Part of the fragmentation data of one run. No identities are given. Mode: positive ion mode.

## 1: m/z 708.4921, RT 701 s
- vs (>70%): 708.4877
- s (30-70%): 226.9501
- m (10-30%): 157.0833,183.0807,284.8040,291.1571,297.9065,331.1926,381.3047,423.3233,453.8465,472.3441,476.3017,515.8762,636.8718,705.4774,705.7969,706.4696

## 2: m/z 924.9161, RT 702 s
- vs (>70%): 494.5621
- m (10-30%): 158.9826,226.9524,362.9268,430.9117,495.5683,496.5698,524.3102,537.2317,645.2734,921.6198,922.0051
- w (<10%): 143.8876,453.3214,493.8001,498.8965,527.2264,647.2665

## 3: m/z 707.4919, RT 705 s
- vs (>70%): 707.4852
- m (10-30%): 226.9492
- w (<10%): 72.9015,200.9702,216.9318,228.9666,265.9675,325.1608,399.1737,466.5445,494.3619,494.5703,495.3315,503.2521,567.4648,663.4600,705.2477,705.4627

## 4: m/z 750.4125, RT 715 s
- vs (>70%): 709.3820
- s (30-70%): 710.3856,711.3822
- m (10-30%): 712.3861
- w (<10%): 169.0947,226.9523,320.8595,440.2385,494.5708,521.2198,583.7702,631.4393,653.3170,693.3517,694.3542,696.3633,713.3893,747.8544

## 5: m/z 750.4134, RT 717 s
- vs (>70%): 709.3787
- s (30-70%): 710.3812,711.3796
- m (10-30%): 712.3792
- w (<10%): 226.9512,654.3147,693.3465,694.3536,695.3473,713.3829,747.8390

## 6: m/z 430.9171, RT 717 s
- vs (>70%): 226.9501
- m (10-30%): 158.9638,294.9380,428.3118
- w (<10%): 90.9729,106.0380,143.0768,165.0956,167.2095,227.0700,227.9555,292.9598,320.8609,362.9082,390.3825,429.3718

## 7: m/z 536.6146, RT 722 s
- vs (>70%): 536.6116
- m (10-30%): 184.8821,224.0131,268.3046,362.9306,494.5138,495.3595,533.5495,534.5604
- w (<10%): 73.9882,103.9866,158.9604,162.9372,228.9552,286.3119,533.3609,533.4936,534.3214

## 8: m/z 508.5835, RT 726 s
- vs (>70%): 508.5803
- w (<10%): 158.9601,226.9499,239.1947,256.2555,257.3016,277.7913,339.3784,351.8025,352.7999,430.9067,464.5180,470.6768,487.4698,505.4222,505.5092,506.5184,506.5613

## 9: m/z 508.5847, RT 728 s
- vs (>70%): 508.5771
- m (10-30%): 256.2634
- w (<10%): 203.1825,254.2803,256.2995,270.3131,274.0319,282.3340,284.8847,302.9813,371.1557,439.1693,464.5086,481.2446,492.4781,503.8234,505.4187,506.5590

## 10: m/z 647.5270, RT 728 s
- vs (>70%): 235.1296
- m (10-30%): 226.9497,236.1323,248.1291,319.2240,321.2363,645.5060,645.5966,647.5228
- w (<10%): 263.1584,278.2853,301.2066,304.2672,318.2140,320.2314,498.9137,609.5312,644.6030

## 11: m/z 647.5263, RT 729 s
- vs (>70%): 235.1301
- m (10-30%): 236.1352,319.2238,644.5979,647.5276
- w (<10%): 135.0756,175.1120,194.1252,207.0985,226.9489,304.2765,317.2070,318.2180,321.2374,475.4111,599.4971,601.5117,645.5983

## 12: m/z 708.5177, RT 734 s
- vs (>70%): 495.2639,708.5098
- s (30-70%): 496.2690,551.3286,663.4553
- m (10-30%): 226.9528,439.2001,497.2687,552.3271,607.3900,664.4559,665.4601
- w (<10%): 245.0073,286.0856,362.9268,430.9102,440.2039,705.4659

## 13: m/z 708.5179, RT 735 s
- vs (>70%): 663.4532,708.5113
- s (30-70%): 495.2645,664.4562
- m (10-30%): 439.2033,551.3293,552.3298,607.3873,665.4626
- w (<10%): 226.9490,362.9295,440.1980,496.2703,497.2689,608.3964,685.4368,704.8079,705.1294

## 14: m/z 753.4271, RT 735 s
- vs (>70%): 685.4332
- s (30-70%): 709.3796,710.3809,711.3796
- m (10-30%): 686.4384,687.4411,712.3798,753.4220
- w (<10%): 226.9474,489.1786,655.3015,688.4548,693.3525,695.3536,713.3786,726.4742,751.3942,751.5082

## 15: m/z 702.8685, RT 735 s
- vs (>70%): 226.9500,430.9125
- s (30-70%): 158.9636,362.9244
- m (10-30%): 294.9293,439.2044,495.2724,498.8937,566.8870,663.4552
- w (<10%): 227.9559,276.1981,295.9557,365.9371,431.9105,551.3287,634.8628,700.7128

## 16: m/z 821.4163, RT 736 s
- vs (>70%): 685.4341
- s (30-70%): 686.4372
- m (10-30%): 159.1158,162.1073,226.9490,257.1484,687.4344
- w (<10%): 146.1061,156.1372,158.9601,162.1250,163.1233,265.9646,268.9657,281.1486,488.3344,488.8419,524.8350

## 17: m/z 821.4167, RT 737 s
- vs (>70%): 685.4354
- s (30-70%): 686.4412
- m (10-30%): 156.1382,226.9495,687.4316
- w (<10%): 121.0779,160.1164,162.1130,163.1238,164.1495,292.1431,322.2960,488.3222,502.7700,515.8722,659.2769,685.5238,690.4840

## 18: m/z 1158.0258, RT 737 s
- vs (>70%): 494.5655
- s (30-70%): 495.5656
- m (10-30%): 496.5621,498.9016
- w (<10%): 48.9598,158.9650,226.9507,296.9389,362.9070,378.9071,385.2679,431.9091,498.0522,516.4058,685.4391,1007.2484,1026.8359,1158.0123

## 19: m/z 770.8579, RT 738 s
- vs (>70%): 226.9503
- m (10-30%): 108.0798,294.9350,362.9229,430.9088,498.8983,566.8877
- w (<10%): 108.1160,185.1358,339.2420,432.9075,473.0838,490.2719,500.9146,528.7943,562.4401,663.4436,768.7443

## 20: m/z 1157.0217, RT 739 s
- vs (>70%): 494.5648
- s (30-70%): 495.5700
- m (10-30%): 226.9522,498.8995
- w (<10%): 294.9371,362.9199,378.9027,420.7718,456.8320,474.9255,494.6682,496.0886,496.5776,566.9053,583.8718,621.7632,685.4379,1006.9628

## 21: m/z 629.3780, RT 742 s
- vs (>70%): 629.3721
- m (10-30%): 226.9510,530.5280
- w (<10%): 122.0940,158.9599,288.1899,294.9309,301.2365,326.8691,339.1837,359.2166,362.9223,510.5606,571.2022,578.4698,598.8939,625.6387,626.6114

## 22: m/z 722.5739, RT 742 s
- vs (>70%): 685.4329
- s (30-70%): 686.4357
- m (10-30%): 310.1770
- w (<10%): 118.1286,198.0916,226.9485,311.1784,394.2749,396.2835,430.9061,464.8264,550.4669,670.5005,676.5756,718.8096,719.4958,719.8136,722.5635

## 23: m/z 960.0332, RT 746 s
- vs (>70%): 480.5115
- s (30-70%): 481.5115
- m (10-30%): 226.9486,482.5249,485.3448,494.5640,498.9160,957.5204
- w (<10%): 350.8695,362.9280,430.9091,433.2462,463.7844,464.5391,465.2300,483.5400,496.2179,699.2930

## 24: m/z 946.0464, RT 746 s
- vs (>70%): 466.5337
- s (30-70%): 467.5354
- m (10-30%): 226.9498,468.5357
- w (<10%): 123.1166,142.1216,243.9423,288.2812,347.2217,362.9254,393.1297,410.1115,430.9137,466.3878,611.7943,806.8893,811.4666,941.6241

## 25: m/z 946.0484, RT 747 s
- vs (>70%): 466.5313
- s (30-70%): 467.5357
- m (10-30%): 226.9531,362.9180,468.5376,469.5502,480.5096,649.2531,943.7142
- w (<10%): 244.9200,249.1462,265.9644,390.9062,410.0995,444.4535,496.5860,514.8828,550.7538

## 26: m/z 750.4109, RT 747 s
- vs (>70%): 709.3804
- s (30-70%): 226.9494,710.3809
- m (10-30%): 158.9616,350.2133,351.2174,423.1805,430.8996,480.5267,518.5112,693.3594,711.3738,712.3748,713.3617,747.8339,748.5909
- w (<10%): 695.3695,713.4032

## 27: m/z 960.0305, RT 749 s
- vs (>70%): 480.5148
- s (30-70%): 481.5174
- m (10-30%): 226.9506,362.9315,482.5222,483.5323,494.5651
- w (<10%): 211.2073,273.0616,307.1293,480.3557,498.9049,540.6841,564.9039,786.7499,845.2497,928.3832,960.0295

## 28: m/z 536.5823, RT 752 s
- vs (>70%): 536.5800
- m (10-30%): 282.2772,284.2965,533.5624,533.8243
- w (<10%): 270.3140,281.0446,283.2921,283.3315,285.2988,296.2977,330.8634,384.4131,489.8021,498.9048,533.8887,534.3257,534.5992

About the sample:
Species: Cyanobacteria
MS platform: maXis
Preparation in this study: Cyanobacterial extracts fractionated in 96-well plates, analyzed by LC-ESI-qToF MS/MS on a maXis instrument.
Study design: A library of chromatographic fractions from cyanobacteria collections was profiled by LC-MS/MS for molecular networking and natural product discovery. Runs are plate-well fractions plus DMSO and solvent blanks; no treatment comparison is designed.
Method: LC-ESI-qToF MS/MS, maXis
Study: Cyanobacteria
